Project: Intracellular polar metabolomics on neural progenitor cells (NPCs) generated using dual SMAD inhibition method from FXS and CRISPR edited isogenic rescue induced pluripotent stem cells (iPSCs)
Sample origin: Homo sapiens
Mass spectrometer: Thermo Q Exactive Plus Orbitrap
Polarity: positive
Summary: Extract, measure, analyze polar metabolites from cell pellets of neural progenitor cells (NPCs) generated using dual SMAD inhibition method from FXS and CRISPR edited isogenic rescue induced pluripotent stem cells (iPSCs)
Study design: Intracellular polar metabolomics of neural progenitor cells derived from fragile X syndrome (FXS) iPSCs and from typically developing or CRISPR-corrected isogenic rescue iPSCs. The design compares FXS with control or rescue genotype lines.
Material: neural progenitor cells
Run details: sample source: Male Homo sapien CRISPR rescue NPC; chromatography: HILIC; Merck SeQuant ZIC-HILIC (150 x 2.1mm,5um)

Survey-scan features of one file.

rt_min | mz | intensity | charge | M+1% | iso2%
14.57 | 125.060 | 3.7e4 | - | - | -
14.57 | 280.162 | 3.2e4 | - | - | -
14.57 | 378.900 | 3.2e4 | - | - | -
14.59 | 147.068 | 4.5e4 | - | - | -
14.59 | 150.027 | 3.8e4 | - | - | -
14.59 | 376.873 | 3.8e4 | - | - | -
14.62 | 178.035 | 4.0e4 | - | - | -
14.62 | 200.058 | 3.3e4 | - | - | -
14.62 | 358.233 | 3.1e4 | - | - | -
14.64 | 122.086 | 5.1e4 | - | - | -
14.64 | 206.025 | 4.8e4 | - | - | -
14.64 | 210.133 | 3.7e4 | - | - | -
14.67 | 432.887 | 4.5e4 | - | - | -
14.67 | 162.102 | 4.4e4 | - | - | -
14.69 | 216.087 | 3.7e4 | - | - | -
14.71 | 828.254 | 6.6e4 | - | - | -
14.71 | 152.107 | 3.2e4 | - | - | -
14.74 | 133.133 | 3.7e4 | - | - | -
14.74 | 248.077 | 3.6e4 | - | - | -
14.76 | 198.079 | 6.6e4 | - | - | -
14.76 | 150.091 | 4.4e4 | - | - | -
14.76 | 100.040 | 4.0e4 | - | - | -
14.76 | 188.129 | 3.7e4 | - | - | -
14.76 | 120.066 | 3.7e4 | - | - | -
14.76 | 509.006 | 3.4e4 | - | - | -
14.76 | 140.997 | 3.2e4 | - | - | -
14.76 | 225.123 | 3.1e4 | - | - | -
14.79 | 118.082 | 7.3e4 | - | - | -
14.79 | 122.096 | 4.3e4 | - | - | -
14.79 | 113.060 | 3.4e4 | - | - | -
14.81 | 175.108 | 3.8e4 | - | - | -
14.81 | 200.058 | 3.3e4 | - | - | -
14.83 | 128.090 | 4.4e4 | - | - | -
14.83 | 358.233 | 4.1e4 | - | - | -
14.86 | 215.157 | 4.0e4 | - | - | -
14.86 | 161.071 | 3.3e4 | - | - | -
14.88 | 91.055 | 1.0e5 | - | - | -
14.88 | 376.873 | 3.3e4 | - | - | -
14.88 | 122.078 | 3.0e4 | - | - | -
14.91 | 706.368 | 6.4e4 | - | - | -
14.91 | 164.118 | 5.6e4 | - | - | -
14.91 | 828.420 | 5.3e4 | - | - | -
14.91 | 115.050 | 3.9e4 | - | - | -
14.91 | 221.074 | 3.6e4 | - | - | -
14.91 | 201.160 | 3.4e4 | - | - | -
14.93 | 130.123 | 4.3e4 | - | - | -
14.93 | 175.090 | 3.9e4 | - | - | -
14.93 | 170.117 | 3.8e4 | - | - | -
14.93 | 378.900 | 3.8e4 | - | - | -
14.93 | 377.926 | 3.7e4 | - | - | -
14.93 | 134.071 | 3.0e4 | - | - | -
14.96 | 709.646 | 5.2e4 | - | - | -
14.96 | 178.086 | 4.6e4 | - | - | -
14.96 | 285.200 | 4.1e4 | - | - | -
14.98 | 212.104 | 4.8e4 | - | - | -
14.98 | 429.278 | 4.1e4 | - | - | -
14.98 | 188.129 | 3.8e4 | - | - | -
14.98 | 331.944 | 3.6e4 | - | - | -
14.98 | 149.096 | 3.3e4 | - | - | -
15.00 | 215.102 | 5.9e4 | - | - | -
15.00 | 392.895 | 3.3e4 | - | - | -
15.00 | 136.067 | 3.2e4 | - | - | -
15.03 | 119.085 | 1.0e5 | - | - | -
15.03 | 268.116 | 3.4e4 | - | - | -
15.03 | 177.957 | 3.2e4 | - | - | -
15.03 | 210.124 | 3.2e4 | - | - | -
15.03 | 153.091 | 2.8e4 | - | - | -
15.05 | 279.101 | 4.5e4 | - | - | -
15.05 | 174.112 | 3.7e4 | - | - | -
15.08 | 85.029 | 3.2e4 | - | - | -
15.10 | 105.106 | 4.8e4 | - | - | -
15.10 | 222.181 | 4.4e4 | - | - | -
15.10 | 150.027 | 3.8e4 | - | - | -
15.12 | 268.118 | 5.2e4 | - | - | -
15.12 | 122.086 | 5.1e4 | - | - | -
15.12 | 212.104 | 4.8e4 | - | - | -
15.12 | 117.066 | 3.5e4 | - | - | -
15.12 | 154.050 | 3.4e4 | - | - | -
15.15 | 91.055 | 1.1e5 | - | - | -
15.15 | 828.589 | 4.8e4 | - | - | -
15.15 | 71.069 | 3.5e4 | - | - | -
15.15 | 221.074 | 3.3e4 | - | - | -
15.17 | 394.884 | 5.5e4 | - | - | -
15.17 | 122.060 | 4.0e4 | - | - | -
15.17 | 147.055 | 3.9e4 | - | - | -
15.20 | 107.071 | 4.1e4 | - | - | -
15.20 | 278.247 | 2.9e4 | - | - | -
15.22 | 828.421 | 5.1e4 | - | - | -
15.25 | 172.169 | 5.1e4 | - | - | -
15.25 | 148.116 | 4.9e4 | - | - | -
15.25 | 223.154 | 4.5e4 | - | - | -
15.25 | 105.106 | 4.1e4 | - | - | -
15.25 | 142.142 | 3.9e4 | - | - | -
15.27 | 109.101 | 4.6e4 | - | - | -
15.27 | 365.206 | 3.9e4 | - | - | -
15.27 | 245.113 | 3.8e4 | - | - | -
15.27 | 206.081 | 3.6e4 | - | - | -
15.29 | 140.070 | 1.0e5 | - | - | -
15.29 | 128.107 | 5.5e4 | - | - | -
15.29 | 164.930 | 4.2e4 | - | - | -
15.29 | 178.035 | 4.2e4 | - | - | -
15.29 | 122.078 | 3.4e4 | - | - | -
15.29 | 105.066 | 3.1e4 | - | - | -
15.34 | 170.117 | 3.5e4 | - | - | -
15.34 | 292.186 | 2.8e4 | - | - | -
15.37 | 74.100 | 3.5e4 | - | - | -
15.37 | 118.092 | 3.1e4 | - | - | -
15.39 | 617.948 | 7.7e4 | - | - | -
15.39 | 618.073 | 6.6e4 | - | - | -
15.39 | 160.116 | 4.3e4 | - | - | -
15.39 | 137.107 | 3.9e4 | - | - | -
15.39 | 248.077 | 3.6e4 | - | - | -
15.41 | 91.055 | 8.9e4 | - | - | -
15.41 | 140.997 | 5.2e4 | - | - | -
15.41 | 152.082 | 4.8e4 | - | - | -
15.41 | 208.133 | 4.3e4 | - | - | -
15.41 | 195.088 | 4.1e4 | - | - | -
15.44 | 432.887 | 4.3e4 | - | - | -
15.44 | 253.147 | 3.5e4 | - | - | -
15.44 | 150.055 | 3.1e4 | - | - | -
15.46 | 178.134 | 4.4e4 | - | - | -
15.46 | 293.934 | 4.2e4 | - | - | -
15.46 | 416.866 | 3.6e4 | - | - | -
15.51 | 250.093 | 6.6e4 | - | - | -
15.51 | 123.060 | 5.4e4 | - | - | -
15.51 | 179.118 | 4.1e4 | - | - | -
15.51 | 163.144 | 3.2e4 | - | - | -
15.51 | 120.081 | 3.2e4 | - | - | -
15.53 | 215.157 | 3.4e4 | - | - | -
15.56 | 97.029 | 5.6e4 | - | - | -
15.56 | 233.914 | 5.0e4 | - | - | -
15.56 | 213.094 | 3.9e4 | - | - | -
15.56 | 210.133 | 3.8e4 | - | - | -
15.56 | 198.076 | 3.6e4 | - | - | -
15.58 | 134.071 | 3.7e4 | - | - | -
15.58 | 105.066 | 3.6e4 | - | - | -
15.58 | 175.108 | 3.3e4 | - | - | -
15.61 | 88.079 | 6.5e4 | - | - | -
15.61 | 123.051 | 5.4e4 | - | - | -
15.61 | 82.066 | 5.2e4 | - | - | -
15.61 | 105.099 | 4.7e4 | - | - | -
15.61 | 71.069 | 3.9e4 | - | - | -
15.61 | 196.097 | 3.4e4 | - | - | -
15.61 | 175.086 | 3.1e4 | - | - | -
15.63 | 175.090 | 4.1e4 | - | - | -
15.63 | 182.129 | 4.1e4 | - | - | -
15.63 | 157.061 | 3.5e4 | - | - | -
15.66 | 118.082 | 8.3e4 | - | - | -
15.66 | 180.138 | 4.7e4 | - | - | -
15.66 | 150.055 | 4.0e4 | - | - | -
15.68 | 710.362 | 9.2e4 | - | - | -
15.68 | 123.059 | 4.5e4 | - | - | -
15.68 | 383.217 | 4.4e4 | - | - | -
15.68 | 216.087 | 4.0e4 | - | - | -
15.68 | 250.994 | 3.9e4 | - | - | -
15.68 | 285.180 | 3.7e4 | - | - | -
15.70 | 147.984 | 4.5e4 | - | - | -
15.70 | 197.128 | 4.2e4 | - | - | -
15.73 | 136.056 | 3.9e4 | - | - | -
15.73 | 122.078 | 3.4e4 | - | - | -
15.73 | 152.107 | 3.1e4 | - | - | -
15.73 | 113.103 | 3.1e4 | - | - | -
15.75 | 294.202 | 4.2e4 | - | - | -
15.75 | 174.112 | 3.5e4 | - | - | -
15.78 | 118.082 | 7.2e4 | - | - | -
15.78 | 122.077 | 5.1e4 | - | - | -
15.78 | 200.092 | 3.5e4 | - | - | -
15.78 | 338.908 | 3.5e4 | - | - | -
15.78 | 85.029 | 3.4e4 | - | - | -
15.80 | 117.139 | 4.8e4 | - | - | -
15.82 | 828.420 | 7.4e4 | - | - | -
15.82 | 621.317 | 5.5e4 | - | - | -
15.82 | 222.181 | 5.2e4 | - | - | -
15.82 | 212.104 | 4.7e4 | - | - | -
15.82 | 122.086 | 4.3e4 | - | - | -
15.82 | 164.107 | 4.3e4 | - | - | -
15.82 | 126.128 | 4.1e4 | - | - | -
15.82 | 163.144 | 4.0e4 | - | - | -
15.82 | 188.139 | 4.0e4 | - | - | -
15.82 | 375.013 | 3.7e4 | - | - | -
15.85 | 160.116 | 4.7e4 | - | - | -
15.85 | 140.997 | 3.8e4 | - | - | -
15.85 | 174.149 | 3.6e4 | - | - | -
15.85 | 365.207 | 3.6e4 | - | - | -
15.87 | 120.066 | 4.2e4 | - | - | -
15.87 | 172.169 | 3.5e4 | - | - | -
15.92 | 248.077 | 4.2e4 | - | - | -
15.92 | 170.117 | 3.8e4 | - | - | -
15.92 | 112.112 | 3.4e4 | - | - | -
15.95 | 268.118 | 4.9e4 | - | - | -
15.95 | 178.134 | 3.7e4 | - | - | -
15.97 | 212.105 | 4.9e4 | - | - | -
15.97 | 235.913 | 4.6e4 | - | - | -
15.97 | 279.101 | 4.1e4 | - | - | -
15.97 | 149.060 | 3.4e4 | - | - | -
15.99 | 123.060 | 5.9e4 | - | - | -
15.99 | 215.157 | 4.4e4 | - | - | -
15.99 | 120.081 | 3.9e4 | - | - | -
15.99 | 159.168 | 3.7e4 | - | - | -
15.99 | 437.953 | 3.0e4 | - | - | -
